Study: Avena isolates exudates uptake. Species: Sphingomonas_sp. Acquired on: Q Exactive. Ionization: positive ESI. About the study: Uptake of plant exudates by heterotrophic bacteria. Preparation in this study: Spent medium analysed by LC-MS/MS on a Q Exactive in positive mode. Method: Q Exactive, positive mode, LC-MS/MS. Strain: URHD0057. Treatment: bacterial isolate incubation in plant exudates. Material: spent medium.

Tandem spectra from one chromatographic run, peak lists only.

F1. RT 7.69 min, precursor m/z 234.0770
-----
112.074 (2885);
144.994 (9999);
234.078 (7118)
-----

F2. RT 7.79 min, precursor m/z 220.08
-----
57.029 (117);
60.953 (119);
108.132 (130);
130.050 (347);
173.130 (256);
184.098 (571);
205.159 (292);
220.078 (9999)
-----

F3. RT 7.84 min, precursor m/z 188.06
-----
83.087 (1289);
88.023 (7528);
89.026 (332);
104.993 (347);
142.069 (298);
176.179 (372);
188.062 (9999)
-----

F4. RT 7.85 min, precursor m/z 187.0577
-----
83.086 (221);
88.022 (1376);
104.993 (56);
187.058 (9999)
-----

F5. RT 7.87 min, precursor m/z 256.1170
-----
56.051 (178);
60.046 (7089);
75.932 (177);
90.056 (1094);
128.069 (278);
177.056 (310);
256.117 (9999)
-----

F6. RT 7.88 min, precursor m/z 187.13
-----
83.087 (1538);
88.022 (9999);
97.102 (241);
104.993 (407);
105.049 (446);
107.086 (249);
130.939 (201);
187.127 (9808)
-----

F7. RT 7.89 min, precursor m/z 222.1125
-----
58.066 (2062);
59.074 (83);
91.055 (302);
98.976 (433);
116.987 (395);
118.043 (98);
119.050 (1948);
134.997 (173);
135.045 (291);
136.063 (326);
139.049 (75);
140.003 (142);
146.091 (78);
158.014 (474);
160.181 (74);
163.041 (381);
178.123 (3654);
179.128 (151);
222.114 (9999)
-----

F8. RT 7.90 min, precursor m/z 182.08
-----
58.916 (138);
83.087 (180);
90.918 (140);
97.077 (192);
98.976 (2243);
100.052 (285);
107.087 (179);
116.987 (1954);
134.997 (1557);
158.013 (232);
182.082 (9999)
-----

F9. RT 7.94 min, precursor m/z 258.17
-----
58.066 (9999);
81.971 (456);
123.117 (1872);
200.032 (584);
258.171 (9579)
-----

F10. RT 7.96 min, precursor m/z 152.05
-----
58.066 (1616);
59.074 (2433);
60.897 (190);
60.964 (174);
93.070 (186);
97.114 (194);
152.048 (9999)
-----

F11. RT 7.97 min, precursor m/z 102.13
-----
58.066 (618);
59.061 (2527);
60.959 (87);
72.082 (446);
74.061 (517);
74.097 (1483);
102.129 (9999)
-----

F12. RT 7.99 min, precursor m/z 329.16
-----
54.942 (150);
59.058 (195);
98.985 (5400);
127.018 (203);
149.019 (173);
174.993 (2378);
176.990 (1045);
221.060 (243);
235.131 (210);
252.999 (474);
329.159 (9999)
-----

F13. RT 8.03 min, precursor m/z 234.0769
-----
88.077 (270);
103.040 (232);
112.074 (3945);
144.994 (9999);
145.997 (206);
234.078 (6782)
-----

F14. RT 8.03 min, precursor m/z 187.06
-----
83.087 (675);
88.022 (3825);
104.993 (101);
130.940 (80);
142.070 (84);
187.058 (9999)
-----

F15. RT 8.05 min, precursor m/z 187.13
-----
83.087 (1497);
88.022 (8965);
97.102 (183);
104.993 (295);
106.853 (223);
130.939 (189);
142.069 (238);
169.043 (202);
187.127 (9999)
-----

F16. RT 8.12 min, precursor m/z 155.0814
-----
95.061 (9999);
96.065 (377);
131.962 (1466);
137.072 (8857);
138.055 (443);
138.076 (367);
149.973 (2322);
155.082 (8896)
-----

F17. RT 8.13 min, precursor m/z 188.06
-----
83.087 (1251);
88.023 (9999);
89.026 (511);
104.994 (422);
188.062 (9861)
-----

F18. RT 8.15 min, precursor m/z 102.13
-----
56.004 (65);
58.066 (549);
59.062 (2844);
59.891 (71);
60.046 (169);
60.065 (113);
72.082 (151);
74.061 (394);
74.097 (1337);
84.082 (79);
102.129 (9999)
-----

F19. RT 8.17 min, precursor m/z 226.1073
-----
56.051 (211);
60.046 (9999);
90.056 (1032);
107.050 (480);
226.108 (1839)
-----

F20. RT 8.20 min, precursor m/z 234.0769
-----
112.074 (3386);
131.171 (247);
144.994 (9999);
234.078 (6606)
-----

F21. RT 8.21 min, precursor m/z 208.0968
-----
56.051 (1863);
60.045 (914);
67.050 (417);
72.045 (2514);
74.061 (2807);
107.050 (6215);
121.065 (433);
133.066 (483);
144.033 (677);
147.045 (3801);
157.997 (467);
160.077 (640);
161.060 (819);
161.131 (491);
162.092 (749);
172.077 (477);
190.087 (2683);
191.071 (600);
208.097 (9999)
-----

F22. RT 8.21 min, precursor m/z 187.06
-----
83.086 (282);
88.022 (1805);
104.993 (68);
187.058 (9999)
-----

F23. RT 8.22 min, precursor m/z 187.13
-----
83.087 (1701);
88.023 (9867);
104.993 (332);
130.939 (395);
187.127 (9999)
-----

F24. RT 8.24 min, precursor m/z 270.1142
-----
56.051 (269);
60.046 (9999);
70.067 (265);
86.042 (2084);
90.056 (2304);
100.885 (263);
103.056 (284);
104.052 (4274);
107.050 (268);
116.052 (661);
147.045 (373);
182.130 (1462);
212.096 (2494);
212.825 (316);
224.141 (999);
228.135 (501);
252.106 (421);
252.135 (597);
270.115 (5278)
-----

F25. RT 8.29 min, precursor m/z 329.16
-----
70.986 (124);
89.989 (112);
92.870 (139);
98.985 (3552);
118.861 (122);
174.993 (1216);
176.990 (620);
205.122 (126);
252.998 (242);
329.158 (9999)
-----

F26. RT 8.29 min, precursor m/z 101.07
-----
55.055 (4548);
56.059 (370);
58.066 (231);
59.062 (5380);
60.045 (322);
74.097 (329);
83.087 (9999);
84.090 (1575);
101.072 (327)
-----

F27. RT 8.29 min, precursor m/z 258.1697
-----
50.051 (202);
58.066 (3247);
65.909 (206);
102.906 (240);
123.118 (1512);
150.968 (242);
212.822 (335);
258.171 (9999)
-----

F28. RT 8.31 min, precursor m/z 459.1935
-----
53.892 (283);
60.045 (2812);
93.988 (292);
100.994 (370);
107.050 (810);
120.001 (308);
127.068 (375);
140.052 (461);
145.040 (419);
188.224 (385);
190.184 (402);
208.098 (729);
234.095 (2834);
293.132 (555);
323.141 (1565);
370.147 (470);
400.158 (2018);
437.750 (459);
459.196 (9999)
-----

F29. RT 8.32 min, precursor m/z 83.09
-----
53.003 (555);
55.055 (9999);
83.086 (1367)
-----

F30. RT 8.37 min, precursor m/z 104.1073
-----
53.040 (205);
55.055 (1994);
58.066 (387);
60.082 (427);
69.071 (223);
73.066 (6489);
73.942 (154);
86.098 (221);
95.102 (172);
104.108 (9999)
-----

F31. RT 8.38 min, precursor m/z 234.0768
-----
112.074 (3286);
113.899 (207);
144.994 (9999);
234.078 (7157)
-----

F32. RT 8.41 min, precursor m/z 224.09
-----
57.014 (147);
60.046 (201);
107.050 (299);
120.045 (327);
138.158 (211);
161.061 (1267);
206.081 (1606);
224.093 (9999)
-----

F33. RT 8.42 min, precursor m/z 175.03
-----
58.066 (157);
98.985 (1827);
128.101 (193);
129.022 (2014);
129.105 (2993);
137.138 (184);
156.078 (231);
157.017 (5512);
175.028 (9999)
-----

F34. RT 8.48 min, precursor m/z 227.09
-----
56.051 (253);
60.046 (9999);
61.049 (399);
90.056 (933);
107.050 (382);
112.049 (203);
147.045 (249);
167.055 (988);
190.087 (311);
208.098 (248);
227.087 (1394)
-----

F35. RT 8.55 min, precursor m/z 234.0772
-----
112.074 (2754);
144.994 (9999);
145.077 (221);
234.077 (5834)
-----

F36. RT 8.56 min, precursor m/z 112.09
-----
55.055 (406);
69.035 (493);
69.071 (789);
70.066 (862);
71.953 (220);
95.061 (9999);
112.088 (481)
-----

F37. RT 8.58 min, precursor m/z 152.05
-----
58.066 (1247);
59.074 (2270);
89.061 (241);
134.060 (958);
135.056 (242);
152.048 (9999)
-----

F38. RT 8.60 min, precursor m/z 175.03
-----
98.985 (942);
129.022 (2295);
129.105 (983);
156.067 (370);
157.017 (6005);
158.020 (161);
175.028 (9999)
-----

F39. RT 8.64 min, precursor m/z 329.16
-----
62.039 (165);
92.017 (212);
92.899 (244);
98.985 (6005);
104.993 (329);
174.993 (2453);
176.990 (1327);
249.050 (224);
251.002 (286);
252.999 (500);
329.158 (9999)
-----

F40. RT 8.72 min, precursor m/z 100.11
-----
55.055 (3997);
56.966 (4333);
59.062 (9999);
71.953 (2216);
83.087 (9371);
100.113 (3434)
-----

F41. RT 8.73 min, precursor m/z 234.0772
-----
112.074 (3466);
144.994 (9999);
212.831 (229);
234.078 (7289)
-----

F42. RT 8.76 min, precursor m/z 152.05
-----
52.928 (150);
58.066 (1472);
59.074 (2145);
134.060 (423);
135.056 (401);
152.048 (9999)
-----

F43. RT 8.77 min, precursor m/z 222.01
-----
53.966 (215);
54.925 (221);
54.950 (218);
98.976 (6093);
116.987 (7270);
119.111 (219);
134.997 (6381);
140.003 (4675);
153.008 (506);
158.013 (9999);
176.024 (1164);
180.979 (520);
198.989 (418)
-----

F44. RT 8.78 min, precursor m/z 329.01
-----
98.985 (9999);
174.993 (2912);
176.989 (2306);
251.001 (373);
253.000 (621)
-----

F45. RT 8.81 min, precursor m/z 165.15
-----
87.101 (336);
88.107 (5405);
101.009 (628);
119.020 (3501);
120.020 (332);
120.103 (322);
124.025 (948);
137.030 (986);
142.036 (9999);
143.037 (1254);
148.127 (4658);
149.131 (291);
160.046 (1748)
-----

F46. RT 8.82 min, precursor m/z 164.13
-----
87.101 (200);
88.107 (4113);
101.009 (452);
102.092 (420);
119.020 (3293);
120.103 (947);
124.025 (862);
137.030 (961);
142.036 (9052);
148.128 (4248);
160.046 (1575);
164.129 (9999)
-----

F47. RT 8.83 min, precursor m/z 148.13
-----
65.040 (771);
88.077 (1455);
88.107 (9999);
89.110 (214);
105.034 (310);
121.029 (4863);
148.128 (7226)
-----

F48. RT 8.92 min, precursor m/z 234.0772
-----
112.074 (2539);
144.994 (9999);
234.078 (6201)
-----

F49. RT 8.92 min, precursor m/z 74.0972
-----
57.046 (5790);
74.097 (9999)
-----

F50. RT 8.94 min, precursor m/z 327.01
-----
98.985 (9999);
174.993 (4775);
229.238 (435);
251.001 (2496);
271.781 (351);
304.156 (361)
-----

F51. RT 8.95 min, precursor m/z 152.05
-----
58.066 (1434);
59.074 (2097);
128.855 (177);
134.060 (442);
135.055 (255);
152.048 (9999)
-----
